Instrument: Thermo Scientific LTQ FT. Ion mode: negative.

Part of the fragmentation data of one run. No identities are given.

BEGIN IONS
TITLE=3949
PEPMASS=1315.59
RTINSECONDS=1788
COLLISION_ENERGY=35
1268.27 100
1269.28 16
END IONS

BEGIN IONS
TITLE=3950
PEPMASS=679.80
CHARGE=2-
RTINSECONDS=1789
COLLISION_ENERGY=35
656.60 100
657.83 4
1106.29 2
1136.31 4
1268.31 34
1269.39 20
1313.99 5
END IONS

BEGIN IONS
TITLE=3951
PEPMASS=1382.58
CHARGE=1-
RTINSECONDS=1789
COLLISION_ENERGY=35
1268.29 9
1269.30 3
1334.29 6
1336.15 100
END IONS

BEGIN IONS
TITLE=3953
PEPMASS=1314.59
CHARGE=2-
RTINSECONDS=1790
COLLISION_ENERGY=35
1268.25 100
END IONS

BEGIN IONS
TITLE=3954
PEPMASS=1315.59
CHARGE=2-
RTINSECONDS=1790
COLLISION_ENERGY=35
1268.32 100
1269.34 11
END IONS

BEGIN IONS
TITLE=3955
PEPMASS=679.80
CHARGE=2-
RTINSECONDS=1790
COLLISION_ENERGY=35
656.64 100
657.79 3
658.79 4
1136.36 4
1268.30 36
1269.40 18
1314.22 4
END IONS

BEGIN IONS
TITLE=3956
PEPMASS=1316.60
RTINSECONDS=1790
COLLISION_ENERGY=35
1268.27 100
1269.32 57
1270.31 4
END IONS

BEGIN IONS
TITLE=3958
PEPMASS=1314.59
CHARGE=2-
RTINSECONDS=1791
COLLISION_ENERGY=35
1268.30 100
END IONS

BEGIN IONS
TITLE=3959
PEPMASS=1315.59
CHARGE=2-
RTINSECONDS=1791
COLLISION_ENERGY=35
1268.35 100
1269.29 14
END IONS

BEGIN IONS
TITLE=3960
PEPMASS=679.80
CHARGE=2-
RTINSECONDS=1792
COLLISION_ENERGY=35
656.66 100
657.82 4
658.86 2
1136.30 6
1137.38 2
1268.31 40
1269.40 20
1314.03 4
END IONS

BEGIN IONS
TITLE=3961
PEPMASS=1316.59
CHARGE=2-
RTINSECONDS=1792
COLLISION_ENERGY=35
1268.33 100
1269.28 59
1270.29 7
END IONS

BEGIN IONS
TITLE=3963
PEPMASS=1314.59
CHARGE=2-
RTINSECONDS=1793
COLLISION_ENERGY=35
1268.29 100
END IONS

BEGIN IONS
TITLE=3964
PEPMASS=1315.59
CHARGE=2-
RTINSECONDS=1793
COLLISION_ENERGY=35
1268.29 100
1269.35 16
END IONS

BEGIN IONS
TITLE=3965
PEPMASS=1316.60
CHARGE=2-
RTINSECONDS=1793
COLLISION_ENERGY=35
1268.38 100
1269.34 52
1270.43 4
END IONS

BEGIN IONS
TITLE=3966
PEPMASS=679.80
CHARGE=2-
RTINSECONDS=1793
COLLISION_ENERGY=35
656.62 100
657.96 3
659.10 3
1106.35 2
1136.15 3
1268.33 35
1269.44 17
1313.86 4
END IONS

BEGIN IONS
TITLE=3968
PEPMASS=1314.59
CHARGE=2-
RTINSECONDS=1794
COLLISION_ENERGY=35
1268.32 100
END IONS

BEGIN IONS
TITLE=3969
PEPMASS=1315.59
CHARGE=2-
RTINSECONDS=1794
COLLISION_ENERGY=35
1268.29 100
1269.30 13
END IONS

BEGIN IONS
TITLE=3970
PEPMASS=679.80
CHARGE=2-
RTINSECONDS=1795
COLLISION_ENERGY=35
656.65 100
657.84 3
1106.43 2
1136.35 3
1268.33 33
1269.36 19
1314.08 5
END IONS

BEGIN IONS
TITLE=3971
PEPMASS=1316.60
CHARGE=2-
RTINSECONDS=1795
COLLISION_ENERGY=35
1268.31 100
1269.33 60
1270.32 5
END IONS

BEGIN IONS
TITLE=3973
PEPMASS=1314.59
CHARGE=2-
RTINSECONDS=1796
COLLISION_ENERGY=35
1268.27 100
END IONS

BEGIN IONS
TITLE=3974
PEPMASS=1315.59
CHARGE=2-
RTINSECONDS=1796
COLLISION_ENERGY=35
1268.28 100
1269.30 18
END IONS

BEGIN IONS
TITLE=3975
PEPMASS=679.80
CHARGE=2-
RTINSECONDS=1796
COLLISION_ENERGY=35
656.65 100
657.97 3
659.00 3
1136.40 4
1268.27 35
1269.26 19
1313.98 5
END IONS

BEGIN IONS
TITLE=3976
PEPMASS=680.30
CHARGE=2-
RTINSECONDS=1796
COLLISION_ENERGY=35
656.74 100
658.41 4
1136.27 2
1268.29 27
1269.30 17
1270.29 3
1313.93 4
END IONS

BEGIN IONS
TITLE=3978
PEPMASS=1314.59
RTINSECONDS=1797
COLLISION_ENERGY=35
1268.36 100
END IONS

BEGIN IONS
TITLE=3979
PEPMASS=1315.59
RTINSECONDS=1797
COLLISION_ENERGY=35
1268.30 100
1269.42 18
END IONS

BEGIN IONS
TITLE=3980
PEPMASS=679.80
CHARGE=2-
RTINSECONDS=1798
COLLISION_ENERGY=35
656.62 100
657.73 3
1136.22 2
1137.27 2
1268.30 32
1269.32 13
1314.04 5
END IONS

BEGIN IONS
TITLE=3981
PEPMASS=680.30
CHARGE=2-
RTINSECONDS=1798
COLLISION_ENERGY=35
656.11 4
656.72 100
657.69 10
659.13 4
1106.40 2
1136.44 3
1268.31 28
1269.29 22
1270.38 4
1313.98 4
1315.07 3
END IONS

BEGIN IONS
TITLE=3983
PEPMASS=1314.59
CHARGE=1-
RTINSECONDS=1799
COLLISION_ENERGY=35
1268.29 100
END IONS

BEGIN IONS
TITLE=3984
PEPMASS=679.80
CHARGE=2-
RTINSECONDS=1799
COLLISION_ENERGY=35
656.62 100
657.86 3
658.90 2
1136.31 4
1268.29 37
1269.43 12
1314.05 5
END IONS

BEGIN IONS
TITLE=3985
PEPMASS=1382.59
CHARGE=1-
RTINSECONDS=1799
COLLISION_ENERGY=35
1268.32 4
1290.32 2
1334.34 4
1336.15 100
END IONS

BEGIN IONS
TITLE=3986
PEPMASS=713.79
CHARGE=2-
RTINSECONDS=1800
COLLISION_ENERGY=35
471.12 16
491.05 14
507.02 30
546.13 13
584.65 19
608.84 13
633.01 23
638.38 16
665.55 13
666.56 50
667.70 57
668.84 100
669.81 31
688.22 13
690.46 20
694.19 24
695.10 27
1314.23 14
END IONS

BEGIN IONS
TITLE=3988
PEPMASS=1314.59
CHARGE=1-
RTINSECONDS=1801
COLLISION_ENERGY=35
1268.42 100
END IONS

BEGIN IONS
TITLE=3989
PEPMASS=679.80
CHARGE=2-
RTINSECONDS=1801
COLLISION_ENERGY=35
656.68 100
658.45 3
1106.43 2
1268.33 31
1269.36 15
1314.02 3
END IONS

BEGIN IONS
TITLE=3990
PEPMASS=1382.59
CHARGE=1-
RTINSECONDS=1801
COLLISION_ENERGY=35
1268.32 7
1290.42 2
1334.20 3
1336.13 100
END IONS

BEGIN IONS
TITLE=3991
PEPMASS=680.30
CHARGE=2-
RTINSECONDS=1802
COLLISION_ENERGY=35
653.33 3
656.53 100
657.17 62
658.55 5
660.20 2
1107.44 3
1136.33 5
1137.36 3
1268.27 50
1269.29 31
1270.36 3
1314.07 7
END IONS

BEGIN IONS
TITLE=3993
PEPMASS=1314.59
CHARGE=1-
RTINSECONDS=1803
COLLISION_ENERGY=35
1268.29 100
END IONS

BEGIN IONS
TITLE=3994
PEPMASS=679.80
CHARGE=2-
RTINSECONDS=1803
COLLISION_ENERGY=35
653.33 4
656.62 100
658.08 2
659.23 3
1136.32 4
1268.31 37
1269.32 19
1314.14 5
END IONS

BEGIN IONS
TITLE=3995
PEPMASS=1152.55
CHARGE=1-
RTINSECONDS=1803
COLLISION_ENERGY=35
1106.22 100
END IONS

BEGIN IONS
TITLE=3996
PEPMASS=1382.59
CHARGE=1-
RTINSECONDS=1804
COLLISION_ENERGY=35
1268.31 5
1290.40 2
1334.24 3
1336.15 100
1345.42 3
END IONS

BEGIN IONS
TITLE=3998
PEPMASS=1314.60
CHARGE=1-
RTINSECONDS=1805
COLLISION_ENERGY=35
1268.32 100
END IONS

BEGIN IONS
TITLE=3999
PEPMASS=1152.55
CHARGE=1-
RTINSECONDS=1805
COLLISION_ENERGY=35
1106.19 100
END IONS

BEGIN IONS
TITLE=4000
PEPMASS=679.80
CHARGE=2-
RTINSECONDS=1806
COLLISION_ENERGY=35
516.08 5
633.56 4
653.18 7
656.67 100
657.80 4
658.97 3
1136.38 3
1268.29 30
1269.35 14
1313.85 5
1315.12 2
END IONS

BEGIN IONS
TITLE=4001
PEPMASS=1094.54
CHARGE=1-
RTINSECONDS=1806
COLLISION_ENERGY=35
1046.33 11
1047.67 16
1048.32 100
END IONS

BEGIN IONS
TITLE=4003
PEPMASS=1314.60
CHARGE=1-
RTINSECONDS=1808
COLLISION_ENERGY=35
1268.29 100
END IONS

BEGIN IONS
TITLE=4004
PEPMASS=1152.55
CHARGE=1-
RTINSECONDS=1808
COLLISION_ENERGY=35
1106.20 100
END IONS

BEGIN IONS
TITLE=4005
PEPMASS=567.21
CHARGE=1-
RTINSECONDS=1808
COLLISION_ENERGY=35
206.99 2
304.09 3
347.82 19
500.04 4
519.69 3
521.07 100
522.07 9
END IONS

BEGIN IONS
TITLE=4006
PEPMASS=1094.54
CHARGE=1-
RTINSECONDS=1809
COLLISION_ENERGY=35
1046.28 4
1048.24 100
END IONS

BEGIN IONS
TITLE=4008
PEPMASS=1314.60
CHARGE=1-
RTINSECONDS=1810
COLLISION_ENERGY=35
1268.27 100
END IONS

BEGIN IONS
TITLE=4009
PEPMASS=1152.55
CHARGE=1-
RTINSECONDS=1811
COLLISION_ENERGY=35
1104.29 6
1106.22 100
END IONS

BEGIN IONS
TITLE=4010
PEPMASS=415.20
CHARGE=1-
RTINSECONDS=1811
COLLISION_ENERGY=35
142.88 11
160.97 4
178.97 52
179.98 3
207.08 100
224.95 24
274.89 14
278.80 5
304.12 99
330.61 2
346.82 5
347.92 64
367.74 3
368.88 7
369.95 7
379.91 3
END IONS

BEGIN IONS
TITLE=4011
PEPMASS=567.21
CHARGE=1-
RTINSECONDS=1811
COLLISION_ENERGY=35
207.00 4
304.16 5
322.69 3
347.75 14
497.87 2
499.16 2
499.82 2
520.99 100
522.05 5
523.05 3
END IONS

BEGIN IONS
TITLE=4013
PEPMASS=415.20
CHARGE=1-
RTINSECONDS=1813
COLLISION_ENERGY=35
142.93 7
160.97 3
178.93 57
206.99 100
224.83 24
226.04 2
274.93 14
278.90 6
304.17 89
346.87 5
347.94 55
350.39 2
368.28 4
369.05 3
370.00 3
END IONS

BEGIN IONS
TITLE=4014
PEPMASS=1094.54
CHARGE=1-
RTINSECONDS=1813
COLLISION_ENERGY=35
1048.29 100
END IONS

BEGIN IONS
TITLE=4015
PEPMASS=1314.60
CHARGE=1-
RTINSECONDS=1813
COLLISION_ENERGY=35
1268.25 100
END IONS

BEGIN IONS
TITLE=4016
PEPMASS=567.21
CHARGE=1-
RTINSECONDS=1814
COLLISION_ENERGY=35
207.08 4
304.12 3
347.81 16
498.49 6
499.88 4
521.01 100
522.06 4
523.22 3
END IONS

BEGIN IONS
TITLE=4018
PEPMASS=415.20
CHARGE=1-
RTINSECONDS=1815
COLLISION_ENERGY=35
130.92 2
143.00 7
160.93 7
178.99 91
179.98 5
206.91 96
224.92 32
270.11 2
274.91 15
278.83 9
304.03 100
346.67 5
347.28 3
347.91 60
367.98 2
369.00 10
370.01 3
END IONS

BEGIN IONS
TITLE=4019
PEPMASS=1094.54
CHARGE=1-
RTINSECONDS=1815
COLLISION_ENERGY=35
1048.24 100
END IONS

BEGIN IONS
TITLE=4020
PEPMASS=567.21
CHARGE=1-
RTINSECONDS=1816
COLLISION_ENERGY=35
207.06 10
303.99 9
322.97 2
347.78 24
498.92 9
500.17 4
508.55 4
520.21 11
521.05 100
521.85 11
522.84 4
523.71 2
END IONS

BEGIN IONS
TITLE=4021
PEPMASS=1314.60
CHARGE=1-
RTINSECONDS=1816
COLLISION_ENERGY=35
1268.28 100
END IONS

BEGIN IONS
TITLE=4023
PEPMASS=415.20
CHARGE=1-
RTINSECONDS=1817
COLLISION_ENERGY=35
143.03 5
160.86 10
178.98 80
207.04 100
224.89 35
274.96 16
278.87 4
288.78 2
304.04 92
345.89 3
346.79 4
347.85 71
367.31 3
368.06 6
368.95 11
370.00 3
371.02 2
386.36 2
END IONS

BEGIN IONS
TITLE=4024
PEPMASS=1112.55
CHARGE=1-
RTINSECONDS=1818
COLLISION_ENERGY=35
1048.31 5
1064.32 2
1066.27 100
END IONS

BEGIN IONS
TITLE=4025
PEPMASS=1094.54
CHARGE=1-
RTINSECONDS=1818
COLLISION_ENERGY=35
1048.21 100
END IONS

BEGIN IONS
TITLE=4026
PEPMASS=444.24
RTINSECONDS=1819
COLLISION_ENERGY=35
220.91 8
236.15 4
347.91 4
374.80 2
398.04 100
399.05 20
END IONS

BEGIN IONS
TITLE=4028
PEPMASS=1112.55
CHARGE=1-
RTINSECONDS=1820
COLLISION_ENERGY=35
1048.23 5
1066.27 100
END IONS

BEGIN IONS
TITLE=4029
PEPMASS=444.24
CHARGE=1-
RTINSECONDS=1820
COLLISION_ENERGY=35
220.97 4
236.08 3
347.84 3
398.06 100
399.06 22
END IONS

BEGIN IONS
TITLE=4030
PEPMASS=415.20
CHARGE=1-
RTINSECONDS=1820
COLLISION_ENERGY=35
130.99 3
142.99 5
160.95 4
178.90 61
206.98 100
224.89 22
274.80 15
278.81 7
304.03 97
346.91 7
347.96 58
368.02 4
369.04 6
369.99 7
371.00 3
380.09 4
END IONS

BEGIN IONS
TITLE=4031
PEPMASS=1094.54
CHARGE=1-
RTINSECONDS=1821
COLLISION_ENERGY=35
1048.26 100
END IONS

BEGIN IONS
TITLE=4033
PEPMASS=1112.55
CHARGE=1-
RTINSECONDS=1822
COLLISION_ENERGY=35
1048.30 6
1066.25 100
END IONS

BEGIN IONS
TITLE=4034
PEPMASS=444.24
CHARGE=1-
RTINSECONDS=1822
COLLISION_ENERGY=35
220.85 4
236.23 3
398.02 100
399.06 22
END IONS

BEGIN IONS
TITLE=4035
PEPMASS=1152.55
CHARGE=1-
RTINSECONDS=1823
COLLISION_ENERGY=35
1106.22 100
END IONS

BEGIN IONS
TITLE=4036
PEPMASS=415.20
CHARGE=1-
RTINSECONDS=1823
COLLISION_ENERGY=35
142.98 5
161.04 3
178.99 40
179.93 2
206.90 100
225.00 16
274.91 16
277.69 2
278.76 5
304.11 94
345.89 2
347.17 14
347.91 52
356.75 2
367.92 4
369.02 10
369.96 3
380.05 4
END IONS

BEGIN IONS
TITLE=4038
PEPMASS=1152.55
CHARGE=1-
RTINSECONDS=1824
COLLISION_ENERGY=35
1106.26 100
END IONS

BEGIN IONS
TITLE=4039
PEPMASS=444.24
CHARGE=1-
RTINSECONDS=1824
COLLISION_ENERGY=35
220.92 4
236.09 4
398.05 100
399.04 18
END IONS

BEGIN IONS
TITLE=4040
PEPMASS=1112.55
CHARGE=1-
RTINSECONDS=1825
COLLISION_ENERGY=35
1048.31 6
1064.36 3
1066.27 100
END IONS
